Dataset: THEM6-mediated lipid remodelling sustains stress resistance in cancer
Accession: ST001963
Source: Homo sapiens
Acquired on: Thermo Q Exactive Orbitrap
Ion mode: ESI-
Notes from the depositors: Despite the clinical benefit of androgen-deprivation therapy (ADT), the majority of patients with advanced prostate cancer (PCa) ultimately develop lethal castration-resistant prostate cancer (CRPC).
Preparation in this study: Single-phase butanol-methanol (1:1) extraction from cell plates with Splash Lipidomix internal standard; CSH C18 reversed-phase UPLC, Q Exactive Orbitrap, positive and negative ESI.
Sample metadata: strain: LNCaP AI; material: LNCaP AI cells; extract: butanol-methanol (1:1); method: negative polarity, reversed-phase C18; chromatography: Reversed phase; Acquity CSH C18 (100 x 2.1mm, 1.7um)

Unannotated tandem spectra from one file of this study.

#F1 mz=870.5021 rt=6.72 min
772.523 ... 19
768.625 ... 17
661.786 ... 15
576.799 ... 25
540.790 ... 17
472.064 ... 17
282.254 ... 31
281.249 ... 99
280.237 ... 67
279.233 ... 100
166.978 ... 15
96.969 ... 16
96.960 ... 62

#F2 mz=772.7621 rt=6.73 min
478.831 ... 3
460.817 ... 6
442.807 ... 8
308.268 ... 7
307.264 ... 6
282.252 ... 77
281.249 ... 97
280.237 ... 81
279.233 ... 100
254.221 ... 5
253.217 ... 8
152.996 ... 6
96.970 ... 2

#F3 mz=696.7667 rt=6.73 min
600.688 ... 90
562.773 ... 80
544.759 ... 86
541.052 ... 71
538.281 ... 83
535.359 ... 71
264.800 ... 70
174.028 ... 81
116.944 ... 71
96.970 ... 100
96.072 ... 65
77.981 ... 63
70.035 ... 61

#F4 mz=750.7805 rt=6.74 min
547.027 ... 12
456.846 ... 100
438.835 ... 42
420.825 ... 55
402.818 ... 15
353.783 ... 13
316.990 ... 10
254.222 ... 19
253.218 ... 21
227.202 ... 15
216.928 ... 12
194.946 ... 19
130.980 ... 11
96.969 ... 18

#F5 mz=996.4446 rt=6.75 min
594.047 ... 10
478.920 ... 12
371.354 ... 10
194.948 ... 31
176.936 ... 19
159.064 ... 9
96.970 ... 100
87.002 ... 9
78.959 ... 17

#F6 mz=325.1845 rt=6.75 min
325.184 ... 100
286.799 ... 1
183.013 ... 1
91.324 ... 5

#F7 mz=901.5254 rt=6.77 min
901.523 ... 46
686.643 ... 6
673.482 ... 11
535.249 ... 6
464.901 ... 6
409.234 ... 7
391.226 ... 12
281.249 ... 33
255.233 ... 68
227.033 ... 8
171.007 ... 100
152.996 ... 37
135.122 ... 6
78.959 ... 58

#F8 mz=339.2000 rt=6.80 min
339.200 ... 100
200.924 ... 2
96.970 ... 3
81.081 ... 2

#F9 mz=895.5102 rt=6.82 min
797.535 ... 80
696.028 ... 17
307.263 ... 52
305.247 ... 15
281.248 ... 20
279.234 ... 100
261.890 ... 15
224.870 ... 14
194.948 ... 13
193.778 ... 14
103.034 ... 14
96.970 ... 78
96.960 ... 57
86.906 ... 15

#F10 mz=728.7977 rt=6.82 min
576.804 ... 28
534.183 ... 30
434.864 ... 100

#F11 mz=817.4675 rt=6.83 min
791.907 ... 4
719.492 ... 35
281.249 ... 100
227.201 ... 39
195.237 ... 3
152.996 ... 4
83.117 ... 3
69.983 ... 3

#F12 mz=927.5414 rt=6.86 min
927.540 ... 33
699.501 ... 12
417.240 ... 20
281.248 ... 100
217.063 ... 10
201.834 ... 11
176.936 ... 11
171.007 ... 98
152.996 ... 44
135.043 ... 11
115.078 ... 9
112.098 ... 8
78.959 ... 49

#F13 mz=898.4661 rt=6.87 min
654.853 ... 5
619.003 ... 5
393.190 ... 4
343.899 ... 5
194.947 ... 6
176.936 ... 18
163.197 ... 5
96.970 ... 100
78.959 ... 24
63.092 ... 4

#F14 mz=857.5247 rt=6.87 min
857.535 ... 69
762.429 ... 27
464.341 ... 23
303.234 ... 50
281.248 ... 98
255.233 ... 100
156.120 ... 20
151.100 ... 28
112.058 ... 20
72.024 ... 19

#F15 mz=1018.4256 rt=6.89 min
688.884 ... 9
541.051 ... 10
415.069 ... 10
250.998 ... 8
216.929 ... 100
198.918 ... 54
194.947 ... 10
96.969 ... 44
78.959 ... 16

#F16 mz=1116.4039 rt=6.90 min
1081.236 ... 7
926.999 ... 6
596.324 ... 7
541.035 ... 6
449.098 ... 6
314.907 ... 7
216.928 ... 100
201.772 ... 6
198.918 ... 42
96.970 ... 40
90.057 ... 6
78.959 ... 12

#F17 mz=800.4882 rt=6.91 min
779.414 ... 3
307.261 ... 4
282.253 ... 5
281.243 ... 3
253.215 ... 3
96.970 ... 100
90.000 ... 3
79.057 ... 3
78.959 ... 27
66.046 ... 2

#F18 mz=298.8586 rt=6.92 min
214.191 ... 85
69.881 ... 70
66.927 ... 100

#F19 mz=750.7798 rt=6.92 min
690.499 ... 18
456.849 ... 100
438.835 ... 21
420.823 ... 84
318.879 ... 17
312.667 ... 14
305.873 ... 14
254.221 ... 82
253.218 ... 56
228.204 ... 26
216.929 ... 14
198.918 ... 17
176.936 ... 16
96.970 ... 17

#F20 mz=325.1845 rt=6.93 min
325.184 ... 100
233.840 ... 1
183.012 ... 1
146.825 ... 1

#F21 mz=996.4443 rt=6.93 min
800.482 ... 10
636.292 ... 8
611.762 ... 8
410.455 ... 8
355.368 ... 8
338.146 ... 8
194.946 ... 16
176.936 ... 37
119.971 ... 7
96.970 ... 100
93.043 ... 6
78.959 ... 15

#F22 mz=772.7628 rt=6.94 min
558.798 ... 6
491.270 ... 5
478.828 ... 25
460.816 ... 11
442.808 ... 25
282.252 ... 67
281.249 ... 100
280.237 ... 63
279.233 ... 94
78.959 ... 5

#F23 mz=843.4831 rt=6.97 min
745.506 ... 45
584.327 ... 3
481.259 ... 4
281.248 ... 100
253.217 ... 43
152.995 ... 5
141.034 ... 3
96.970 ... 3
96.960 ... 4

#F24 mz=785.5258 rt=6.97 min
785.534 ... 3
673.528 ... 9
529.866 ... 2
355.069 ... 3
307.266 ... 3
295.262 ... 8
293.249 ... 3
281.248 ... 3
279.232 ... 6
269.146 ... 2
267.233 ... 3
96.970 ... 100
90.889 ... 3
78.959 ... 23

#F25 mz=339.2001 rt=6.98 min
339.200 ... 100
137.085 ... 3
130.824 ... 2
103.050 ... 3
90.914 ... 3

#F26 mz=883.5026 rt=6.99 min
785.520 ... 7
673.529 ... 9
612.222 ... 5
503.831 ... 5
404.493 ... 4
281.250 ... 7
200.856 ... 4
176.936 ... 15
96.970 ... 100
78.959 ... 25

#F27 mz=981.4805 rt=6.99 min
918.664 ... 9
845.686 ... 10
785.524 ... 33
673.541 ... 7
417.263 ... 7
194.947 ... 7
96.970 ... 100
93.110 ... 7
91.030 ... 6
78.959 ... 27

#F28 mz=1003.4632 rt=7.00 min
216.929 ... 100
198.918 ... 60
170.086 ... 7
158.053 ... 7
137.116 ... 7
96.969 ... 52
78.959 ... 12

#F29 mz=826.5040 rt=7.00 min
608.520 ... 3
539.874 ... 3
394.918 ... 4
265.247 ... 3
217.241 ... 3
145.979 ... 3
96.970 ... 100
78.959 ... 19

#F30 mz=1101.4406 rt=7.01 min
903.493 ... 10
726.169 ... 9
719.252 ... 9
710.333 ... 9
523.203 ... 10
343.401 ... 9
216.929 ... 100
198.919 ... 59
96.970 ... 42
78.959 ... 8
